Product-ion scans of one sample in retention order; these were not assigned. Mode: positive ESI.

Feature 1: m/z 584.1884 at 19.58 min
189.081 8
197.238 4
216.919 7
248.149 57
249.075 49
289.876 7
292.020 100
293.059 96
335.316 3
388.071 4

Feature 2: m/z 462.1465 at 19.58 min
72.915 9
85.018 8
91.027 10
144.856 15
149.019 21
159.096 8
166.874 12
340.997 48
342.894 8
358.917 100

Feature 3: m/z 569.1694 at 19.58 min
120.049 15
153.990 15
166.006 5
167.885 4
216.190 4
233.977 100
248.203 30
292.062 62
307.060 5
314.293 4

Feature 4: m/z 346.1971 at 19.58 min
71.999 27
85.965 40
126.942 6
141.073 15
141.980 24
169.023 10
182.991 7
185.036 6
187.044 100
201.128 77

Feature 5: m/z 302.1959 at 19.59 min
61.968 3
80.962 9
83.965 2
101.980 100
123.000 45
128.068 6
198.991 2
223.803 4

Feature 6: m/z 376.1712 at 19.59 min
101.931 21
119.902 10
130.073 16
147.932 40
181.028 22
182.980 100
201.037 97
229.130 9
244.944 10
347.835 11

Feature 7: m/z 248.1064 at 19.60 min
58.004 11
59.963 20
92.881 12
108.923 23
120.011 10
151.982 21
167.864 16
174.914 55
188.997 100
215.951 24

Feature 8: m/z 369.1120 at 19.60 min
120.011 5
177.925 46
195.789 11
203.932 20
221.949 100
222.845 3
224.921 2
236.006 8
239.818 14
351.169 2

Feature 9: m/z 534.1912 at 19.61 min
120.073 2
165.995 3
178.012 4
204.031 8
221.969 59
235.992 4
239.901 8
324.114 2
351.038 11
369.008 100

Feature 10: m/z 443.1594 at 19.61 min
95.015 2
154.036 13
198.018 12
234.049 4
278.060 100

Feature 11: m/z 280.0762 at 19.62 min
60.021 34
94.926 100
110.927 9
139.025 14
150.027 13
154.094 74
165.073 13
177.969 14
198.091 86
200.190 23

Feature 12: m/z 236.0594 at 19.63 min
56.902 29
145.064 12
149.042 14
176.051 30
178.033 100
190.108 15
191.872 12
195.888 22
203.921 28
221.782 32

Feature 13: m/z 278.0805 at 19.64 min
60.006 30
95.044 93
110.949 7
120.979 3
139.023 15
154.008 60
164.995 5
190.999 3
198.039 100

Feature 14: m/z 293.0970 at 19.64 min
59.895 23
109.059 10
153.041 23
174.965 46
175.993 50
188.969 64
189.973 100
217.010 17
248.056 10
249.018 82

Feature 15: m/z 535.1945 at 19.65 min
120.038 6
165.969 6
203.960 11
221.932 64
222.953 26
239.938 8
351.035 6
352.008 11
369.080 56
370.137 100

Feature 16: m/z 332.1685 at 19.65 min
120.003 100
121.022 77
130.925 4
131.969 3
149.033 4
149.975 4
166.025 25
166.967 26
254.034 2

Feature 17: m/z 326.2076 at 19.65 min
69.936 40
86.044 14
116.010 15
120.010 4
125.910 2
182.994 12
211.032 4
213.115 100
291.011 2

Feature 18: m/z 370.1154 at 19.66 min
120.058 49
166.074 24
177.987 46
179.076 39
196.172 10
203.939 19
205.008 15
221.992 100
222.926 86
240.068 12

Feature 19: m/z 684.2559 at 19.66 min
84.961 43
119.996 31
126.950 29
144.889 100
166.019 34
316.119 11
324.660 12
336.160 9
354.020 18
372.204 11

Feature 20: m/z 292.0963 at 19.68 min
59.962 18
93.004 9
108.925 10
152.040 17
157.008 8
174.936 49
188.956 100
204.951 10
216.012 13
248.133 53

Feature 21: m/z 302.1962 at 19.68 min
61.943 4
80.972 6
84.043 3
102.052 100
123.049 41
128.013 6

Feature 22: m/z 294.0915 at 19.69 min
59.953 17
109.021 12
152.036 18
174.953 9
176.943 46
179.998 9
188.958 13
190.940 100
218.128 12
250.025 54

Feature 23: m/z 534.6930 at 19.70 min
166.023 6
178.001 6
203.977 11
221.906 81
222.944 11
236.039 7
239.820 12
351.037 10
369.070 100
370.048 42

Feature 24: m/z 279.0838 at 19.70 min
59.978 18
94.974 30
95.990 35
147.053 10
148.957 100
154.971 31
186.978 9
191.057 9
199.087 56
232.778 13

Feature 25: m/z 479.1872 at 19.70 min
84.056 15
119.972 49
121.057 19
126.037 26
138.113 100
143.906 18
165.977 28
168.107 42
186.045 56
203.985 46

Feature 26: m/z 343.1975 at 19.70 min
69.880 6
86.021 50
105.007 6
116.090 24
138.012 4
141.075 12
154.948 29
166.006 5
183.032 35
200.104 100

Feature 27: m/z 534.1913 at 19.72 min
119.987 3
165.986 4
177.928 4
203.974 8
222.021 53
235.911 5
239.986 7
351.026 10
369.031 100

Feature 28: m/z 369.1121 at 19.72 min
120.080 4
177.996 53
196.032 6
203.956 21
221.916 100
236.006 8
239.922 16
351.054 3

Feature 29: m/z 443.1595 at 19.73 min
69.922 2
119.942 5
154.091 15
171.045 3
198.061 13
213.148 2
234.023 5
278.001 100

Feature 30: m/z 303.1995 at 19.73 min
61.989 5
81.035 5
82.047 2
84.040 3
102.017 100
102.978 50
122.951 17
124.017 29
128.106 6
129.016 6

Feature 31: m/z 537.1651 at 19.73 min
148.913 41
223.949 26
225.060 24
281.066 36
282.032 64
298.893 94
299.942 100
345.949 22
372.050 35
416.025 33

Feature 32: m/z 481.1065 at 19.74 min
119.933 12
249.044 9
316.051 71
317.677 4
333.911 100
335.282 13
336.252 5
348.082 13
357.752 5
365.385 7

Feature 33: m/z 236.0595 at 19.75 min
148.959 10
175.920 22
177.989 100
182.968 16
190.024 13
193.967 18
195.891 19
203.184 14
204.122 39
221.904 48

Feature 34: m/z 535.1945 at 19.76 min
165.935 6
204.040 10
221.892 66
223.003 33
235.970 6
239.926 9
351.098 6
352.144 11
369.057 57
370.026 100

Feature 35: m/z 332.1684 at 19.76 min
120.049 100
120.980 86
130.994 4
132.031 3
148.985 5
150.016 4
165.957 28
166.994 30

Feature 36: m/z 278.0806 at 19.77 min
94.959 100
111.024 11
121.031 4
138.930 19
154.035 60
156.023 3
165.094 4
198.044 98
234.170 3
260.193 3

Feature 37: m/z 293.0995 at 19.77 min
59.956 13
152.998 24
174.991 35
175.907 33
181.113 11
188.952 47
189.922 100
205.941 11
217.050 19
249.154 78

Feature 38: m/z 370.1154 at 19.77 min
120.038 36
165.969 25
178.009 42
178.935 40
196.107 15
203.956 16
204.986 21
222.024 100
222.962 86
239.890 14

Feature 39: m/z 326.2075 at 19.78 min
69.975 44
86.068 10
98.104 4
116.076 12
126.068 2
183.099 12
211.138 6
213.018 100

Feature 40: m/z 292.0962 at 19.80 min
92.965 8
109.018 15
152.050 19
168.040 9
174.968 56
180.043 6
188.923 100
205.028 10
216.059 13
248.009 53

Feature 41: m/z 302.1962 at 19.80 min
62.025 4
80.999 6
84.084 3
102.076 100
123.058 38
128.037 5

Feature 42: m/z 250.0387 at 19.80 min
175.994 12
178.014 100
191.992 3
195.230 4
195.966 14
203.900 20
221.922 54
222.862 3
235.830 5
239.863 6

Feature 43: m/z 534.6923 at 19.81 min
119.964 7
165.973 10
204.051 12
221.924 80
223.085 14
236.052 7
239.776 12
351.060 10
369.061 100
370.035 43

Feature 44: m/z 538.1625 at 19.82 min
133.079 31
148.996 24
178.890 44
225.981 30
282.938 35
298.960 63
299.976 22
301.000 100
373.022 58
417.111 22

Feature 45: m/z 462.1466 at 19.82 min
72.894 9
91.079 13
144.967 9
148.932 26
166.082 9
166.989 10
224.956 6
341.077 48
358.378 5
358.993 100

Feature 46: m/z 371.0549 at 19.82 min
110.913 26
120.065 22
128.946 27
146.977 17
179.001 17
197.927 15
205.887 19
223.159 21
223.990 100
241.959 26

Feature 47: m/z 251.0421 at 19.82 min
177.010 12
177.998 28
178.954 100
196.049 12
197.015 23
204.977 28
219.026 11
222.015 13
222.993 66
240.738 8

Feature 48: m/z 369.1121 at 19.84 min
119.979 9
166.112 3
177.978 48
195.922 7
203.921 20
221.887 100
223.115 3
224.282 3
236.038 6
239.963 12

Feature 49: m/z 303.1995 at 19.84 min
61.886 5
81.077 6
82.014 5
84.937 3
101.994 100
102.984 52
123.054 24
123.997 32
128.089 4
129.022 3

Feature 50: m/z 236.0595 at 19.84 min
140.908 9
147.916 9
159.956 10
176.061 43
178.016 100
192.031 9
203.944 30
218.072 17
219.059 12
221.976 69

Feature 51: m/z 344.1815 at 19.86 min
69.976 47
86.018 21
89.069 52
115.967 56
132.986 33
183.153 10
201.144 52
213.107 10
231.019 100
327.040 17

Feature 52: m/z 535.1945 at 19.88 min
120.050 7
204.010 9
221.866 48
222.936 25
236.085 6
240.011 8
351.034 6
352.156 7
369.016 54
370.024 100

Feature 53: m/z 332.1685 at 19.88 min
119.968 100
120.988 79
130.937 4
148.969 6
149.961 5
165.959 22
167.060 24

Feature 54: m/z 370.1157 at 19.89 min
119.981 83
165.949 35
178.037 41
178.979 30
204.034 27
205.072 24
221.962 100
223.047 83
236.079 11
352.162 12

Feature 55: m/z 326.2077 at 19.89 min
69.917 39
85.936 12
97.903 5
115.942 11
125.993 3
183.112 13
211.165 6
213.095 100
308.121 2

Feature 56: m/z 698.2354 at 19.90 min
84.943 56
97.074 22
119.949 15
126.885 28
141.051 60
144.887 100
158.047 8
159.032 13
162.200 10
191.126 7

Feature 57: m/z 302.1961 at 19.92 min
62.009 4
80.986 7
102.058 100
123.013 39
128.013 6
184.101 2

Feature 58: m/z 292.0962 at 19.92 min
59.898 36
108.957 78
151.945 22
153.000 19
168.034 31
174.877 57
188.917 100
204.914 17
216.088 12
248.173 62

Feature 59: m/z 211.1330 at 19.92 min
68.899 9
95.033 9
105.020 8
107.023 12
109.071 15
119.081 26
122.951 40
133.097 11
147.017 26
150.980 100

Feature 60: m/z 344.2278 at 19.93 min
70.003 15
86.029 5
87.049 4
88.888 100
115.989 12
133.038 65
177.084 8
201.028 10
231.109 27
326.988 4

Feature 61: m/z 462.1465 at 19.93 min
84.889 9
91.012 11
127.051 13
144.938 29
149.088 20
158.952 12
224.872 10
324.978 12
341.074 43
358.991 100

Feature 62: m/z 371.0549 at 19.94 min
69.946 24
100.933 35
110.949 39
120.007 21
129.017 58
146.852 30
222.155 13
223.933 100
241.770 37
284.904 20

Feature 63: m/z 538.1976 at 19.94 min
114.984 26
132.896 83
144.938 21
149.013 25
178.876 100
281.049 38
282.965 29
298.990 49
299.999 44
300.985 81

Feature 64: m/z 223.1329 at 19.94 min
82.911 39
93.021 48
94.994 25
111.047 49
121.020 55
122.042 30
139.115 27
148.932 100
158.926 31
163.087 41

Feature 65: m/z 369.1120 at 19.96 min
120.028 8
175.920 4
177.952 50
195.109 4
195.901 7
203.901 18
221.946 100
236.088 9
239.889 15
327.027 6

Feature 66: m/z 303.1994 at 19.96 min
61.961 4
80.921 8
82.052 5
101.973 100
103.094 48
123.028 25
124.091 28
128.010 4
129.038 6
185.105 2

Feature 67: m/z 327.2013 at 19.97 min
69.938 37
70.960 15
85.944 13
89.013 100
98.874 45
133.052 37
213.185 31
213.987 56
233.079 14
251.052 13

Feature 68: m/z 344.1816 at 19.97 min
69.965 7
86.102 3
87.056 4
88.960 100
115.995 6
132.989 67
176.901 7
201.154 6
230.974 16
327.109 3

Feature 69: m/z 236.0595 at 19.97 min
95.002 16
102.044 14
123.064 19
140.961 23
145.065 14
176.042 64
178.019 100
204.105 29
218.108 34
221.890 38

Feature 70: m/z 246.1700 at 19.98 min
100.975 34
107.029 10
113.037 15
118.990 34
123.037 20
146.978 93
151.034 100
175.021 12
192.959 17
211.062 8

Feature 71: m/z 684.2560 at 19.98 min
68.945 4
72.908 4
84.959 66
91.030 6
96.986 10
120.010 6
127.082 41
144.955 100
162.975 11
165.998 7

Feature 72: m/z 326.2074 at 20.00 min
69.899 58
85.943 18
97.963 7
115.987 15
125.957 3
182.966 15
203.944 2
211.100 9
213.151 100

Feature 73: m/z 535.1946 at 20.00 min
120.053 9
221.884 48
222.800 32
240.032 8
240.987 7
310.045 6
352.049 8
369.116 41
370.081 100
370.948 7

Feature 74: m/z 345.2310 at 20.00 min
70.074 4
88.961 100
89.942 44
115.957 7
133.002 48
133.915 38
178.077 10
231.076 7
232.079 14
328.096 4

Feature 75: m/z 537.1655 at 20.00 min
148.954 40
149.933 16
281.060 42
281.965 63
298.967 100
300.021 98
344.849 17
345.967 34
359.908 16
415.929 40

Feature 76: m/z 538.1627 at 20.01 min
84.947 24
132.948 76
149.056 27
178.932 100
281.052 29
283.041 36
299.015 59
299.979 24
300.891 67
346.934 22

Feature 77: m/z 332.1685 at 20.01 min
106.933 3
119.983 100
121.047 87
131.028 7
149.050 15
150.019 4
166.089 24
167.016 31
203.963 5
226.805 5

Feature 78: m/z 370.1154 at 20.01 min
114.984 37
120.016 95
153.127 14
158.954 19
165.988 63
177.985 63
179.033 19
222.062 100
222.984 79
224.090 15

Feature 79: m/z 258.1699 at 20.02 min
121.005 48
148.982 36
155.020 21
159.067 39
175.105 36
177.035 100
186.989 47
193.119 35
205.063 93
223.034 86

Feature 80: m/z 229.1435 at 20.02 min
94.963 20
107.025 32
109.113 24
112.925 19
118.943 84
121.094 19
123.015 52
147.005 100
151.010 78
197.132 23

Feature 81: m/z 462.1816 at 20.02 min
84.955 18
91.048 12
96.901 14
126.962 37
144.957 64
148.959 22
158.943 24
324.929 10
341.067 44
358.885 100

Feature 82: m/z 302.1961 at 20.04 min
61.989 3
81.004 6
84.068 2
101.957 100
123.046 37
128.034 5

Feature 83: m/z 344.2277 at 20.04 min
70.033 6
86.096 2
87.029 3
88.923 100
116.001 4
133.002 64
177.058 9
201.012 5
231.010 11
326.986 3

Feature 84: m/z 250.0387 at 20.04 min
70.920 3
84.932 4
175.964 13
177.970 100
192.026 4
196.013 12
203.925 17
222.063 50
235.830 3
239.857 6

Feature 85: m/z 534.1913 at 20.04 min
120.103 9
165.943 4
177.959 5
203.998 7
222.007 52
236.058 3
239.864 11
324.065 5
351.060 9
369.062 100

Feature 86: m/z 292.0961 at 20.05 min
59.954 32
109.036 95
152.008 19
152.911 25
168.068 38
175.015 54
188.951 100
204.992 20
216.086 15
248.122 52

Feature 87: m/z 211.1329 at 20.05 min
94.957 12
105.035 13
107.104 18
109.082 18
119.001 34
123.101 49
147.108 29
150.952 100
165.012 14
169.936 18

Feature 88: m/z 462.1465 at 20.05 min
84.896 21
86.957 15
91.126 14
98.879 13
126.998 45
144.896 80
148.959 19
158.961 30
340.989 47
358.896 100

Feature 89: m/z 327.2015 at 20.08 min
69.901 50
70.973 9
86.048 8
88.983 100
98.856 33
115.962 9
132.991 37
213.150 40
214.075 50
250.992 8

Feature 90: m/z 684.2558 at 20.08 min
84.977 55
90.929 5
97.002 7
108.996 8
126.971 44
144.923 100
162.908 11
166.021 4
325.119 3

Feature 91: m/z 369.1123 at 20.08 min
120.010 14
166.070 6
178.025 49
203.959 21
221.940 100
224.102 5
235.826 12
239.929 11
326.984 14
350.987 4

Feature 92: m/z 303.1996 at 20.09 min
61.943 5
74.026 2
80.997 6
81.918 3
85.019 2
101.962 100
102.936 51
123.102 19
124.027 31
129.079 4

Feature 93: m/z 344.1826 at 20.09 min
69.912 8
86.075 4
87.004 3
88.910 100
116.080 6
132.939 58
176.995 7
200.979 6
231.037 18
327.190 3

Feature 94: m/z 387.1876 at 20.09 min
69.968 30
111.933 100
114.008 9
119.989 5
139.918 83
157.054 40
173.041 7
221.947 14
239.992 7
272.099 20

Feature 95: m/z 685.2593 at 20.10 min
84.957 81
90.931 12
96.885 19
127.032 32
127.938 7
145.046 100
146.002 19
162.913 18
326.226 7
377.173 6

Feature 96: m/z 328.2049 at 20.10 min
69.996 38
72.067 42
85.898 61
100.037 45
116.069 100
120.127 14
185.083 80
196.054 65
215.074 14
229.087 24

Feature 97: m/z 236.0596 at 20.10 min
84.931 17
147.971 16
159.005 31
176.045 20
177.879 100
191.154 23
196.091 17
204.055 19
217.802 16
222.045 34

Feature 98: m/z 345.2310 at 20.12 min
69.974 15
88.893 100
89.966 43
116.092 10
133.005 44
133.987 25
202.120 18
231.022 29
232.151 41
327.284 12

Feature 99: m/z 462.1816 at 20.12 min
84.956 31
86.997 13
97.016 18
98.928 13
126.946 33
144.981 82
149.026 18
159.004 28
340.980 50
358.876 100

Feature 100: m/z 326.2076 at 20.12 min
85.963 11
97.939 6
116.023 13
183.167 17
211.100 6
213.037 100
213.940 2

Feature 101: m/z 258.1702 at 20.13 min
120.948 38
149.064 38
158.977 33
163.039 21
175.035 28
177.130 100
187.011 36
193.098 37
205.050 90
223.058 76

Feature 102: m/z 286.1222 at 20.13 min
59.907 10
106.992 26
116.094 12
124.957 7
126.079 12
140.921 100
143.110 16
183.016 94
198.989 10
242.130 21

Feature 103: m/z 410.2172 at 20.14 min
119.986 88
148.956 8
162.896 6
165.932 100
167.939 5
191.178 5
197.106 7
209.118 12
263.241 4
278.195 10

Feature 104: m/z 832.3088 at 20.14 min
107.032 13
119.974 56
131.125 14
144.978 38
165.903 100
284.938 10
288.037 13
305.939 12
341.159 11
457.655 9

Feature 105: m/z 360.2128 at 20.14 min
69.964 27
71.961 51
85.982 100
132.051 32
163.101 26
181.059 46
185.115 41
209.128 33
231.061 22
261.123 24

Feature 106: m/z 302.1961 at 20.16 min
61.964 5
74.016 3
80.984 7
102.052 100
123.035 38
128.008 6
224.000 2

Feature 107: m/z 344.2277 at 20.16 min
69.923 27
85.960 12
88.964 100
115.947 15
133.112 56
177.069 8
182.962 6
201.079 18
213.071 7
231.154 55

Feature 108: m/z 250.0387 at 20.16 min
84.971 7
113.075 6
175.967 20
177.978 100
186.230 4
192.090 6
195.914 20
203.971 26
221.992 63
240.019 5

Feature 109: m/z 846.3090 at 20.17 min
84.925 47
96.908 15
127.032 34
144.975 100
162.908 21
271.015 3
299.918 3
427.778 2
540.054 2

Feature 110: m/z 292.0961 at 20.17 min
92.966 7
108.939 38
152.033 18
167.998 12
174.989 58
179.908 10
188.929 100
205.011 14
216.046 17
248.047 69

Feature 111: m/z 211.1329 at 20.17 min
107.065 20
108.937 24
119.050 39
123.019 55
133.020 14
147.020 45
150.969 99
154.972 49
169.978 100
179.018 14

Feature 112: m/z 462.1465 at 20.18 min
84.941 23
90.935 14
126.912 34
144.984 59
149.003 20
158.982 19
225.066 14
324.927 13
341.022 47
358.871 100

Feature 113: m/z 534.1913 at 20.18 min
120.000 4
166.008 9
203.991 16
221.957 48
235.943 4
239.939 3
333.018 4
351.015 9
369.032 100
405.157 5

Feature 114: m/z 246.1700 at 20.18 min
100.996 34
107.039 12
112.951 24
119.010 30
123.071 26
147.043 100
150.971 100
175.083 12
193.040 15
211.058 10

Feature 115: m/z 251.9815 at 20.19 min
86.975 32
101.068 19
104.077 17
135.902 100
138.035 33
175.082 31
180.013 43
198.050 46
223.939 28
234.063 15

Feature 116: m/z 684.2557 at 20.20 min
84.864 65
91.038 2
96.996 19
108.895 7
126.983 53
144.868 100
162.948 13
203.897 2
325.022 4

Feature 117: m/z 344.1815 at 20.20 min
69.990 55
85.996 19
88.965 64
104.059 9
116.045 32
132.994 42
201.036 38
213.156 23
230.986 100
327.147 10

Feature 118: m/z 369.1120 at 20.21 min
120.100 12
165.915 18
177.932 35
191.830 6
196.076 6
204.034 22
221.933 100
235.972 7
239.924 11
327.090 12

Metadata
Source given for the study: grassland soil
Instrument: Orbitrap Fusion
Preparation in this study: Soil extracted with water; analysed by LC-MS on an Orbitrap Fusion.
Study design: Water extract of grassland soil from a prairie biological station was analysed by LC-MS as a tutorial dataset.
Material: soil
Extract: water
Setting: prairie grassland
Method: Orbitrap Fusion
Data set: Konza Prairie soil LCMS analysis
